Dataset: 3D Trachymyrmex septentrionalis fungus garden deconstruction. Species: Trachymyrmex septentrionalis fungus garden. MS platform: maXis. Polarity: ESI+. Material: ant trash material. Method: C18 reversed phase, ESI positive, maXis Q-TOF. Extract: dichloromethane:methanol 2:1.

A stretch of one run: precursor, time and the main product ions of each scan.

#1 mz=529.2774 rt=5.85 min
M/Z | Abundance (%)
529.279 | 100
501.290 | 4
502.277 | 3
145.051 | 3
246.972 | 2
194.994 | 2
151.119 | 2
202.114 | 2
107.092 | 2
235.156 | 2
511.267 | 2
229.050 | 2
377.327 | 2
232.100 | 2

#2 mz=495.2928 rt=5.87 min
M/Z | Abundance (%)
495.295 | 100
313.273 | 14
236.148 | 6
467.302 | 5
243.129 | 2
106.056 | 2
269.193 | 2
124.042 | 2
239.138 | 2
184.068 | 2
239.248 | 2
123.122 | 2
279.156 | 2
408.286 | 1

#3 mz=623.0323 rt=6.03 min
M/Z | Abundance (%)
540.007 | 100
623.032 | 90
477.989 | 35
558.017 | 32
393.970 | 21
475.993 | 20
455.989 | 17
413.977 | 15
415.973 | 12
541.012 | 11
331.954 | 10
289.944 | 8
351.959 | 8
457.982 | 6

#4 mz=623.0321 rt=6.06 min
M/Z | Abundance (%)
623.031 | 100
540.006 | 90
477.990 | 37
558.018 | 33
393.970 | 21
475.994 | 20
455.986 | 19
413.975 | 14
541.010 | 13
415.969 | 12
331.954 | 9
351.959 | 7
289.944 | 7
478.987 | 5

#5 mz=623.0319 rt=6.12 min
M/Z | Abundance (%)
540.006 | 100
623.033 | 99
477.989 | 38
558.017 | 34
475.994 | 21
455.986 | 18
393.971 | 16
415.971 | 14
413.977 | 14
541.007 | 13
331.954 | 10
351.960 | 8
457.983 | 7
289.944 | 5

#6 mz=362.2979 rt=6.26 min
M/Z | Abundance (%)
340.318 | 100
283.262 | 82
102.092 | 73
302.196 | 49
123.117 | 37
341.325 | 24
284.266 | 21
202.106 | 18
303.201 | 13
184.168 | 7
203.111 | 7
124.119 | 6
145.048 | 6
128.108 | 5

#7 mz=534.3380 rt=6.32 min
M/Z | Abundance (%)
534.337 | 100
133.088 | 21
177.113 | 9
184.073 | 5
283.174 | 4
221.137 | 3
131.075 | 3
419.215 | 3
188.105 | 2
525.290 | 2
107.050 | 2
161.100 | 2
331.170 | 2
243.209 | 2

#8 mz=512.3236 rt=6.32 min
M/Z | Abundance (%)
512.324 | 100
133.088 | 12
177.112 | 7
221.138 | 3
481.260 | 2
239.147 | 2
283.172 | 2
377.310 | 2
509.823 | 2
327.198 | 2
131.070 | 1
509.574 | 1
509.323 | 1
166.092 | 1

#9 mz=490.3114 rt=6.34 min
M/Z | Abundance (%)
490.312 | 100
133.087 | 12
177.112 | 5
487.808 | 2
221.141 | 2
144.077 | 2
487.298 | 2
166.095 | 2
239.142 | 1
175.094 | 1
188.108 | 1
124.086 | 1
179.106 | 1
331.171 | 1

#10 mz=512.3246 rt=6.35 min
M/Z | Abundance (%)
512.324 | 100
133.087 | 12
177.113 | 6
166.092 | 2
283.175 | 2
144.078 | 2
509.311 | 1
419.231 | 1
375.202 | 1
287.148 | 1
481.254 | 1
155.098 | 1
435.221 | 1
221.145 | 1

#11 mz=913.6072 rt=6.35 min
M/Z | Abundance (%)
913.608 | 100
497.292 | 1
133.087 | 1
175.097 | 1
282.182 | 1
317.208 | 1
385.176 | 1
483.307 | 1

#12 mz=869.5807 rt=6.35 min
M/Z | Abundance (%)
869.581 | 100
497.288 | 1
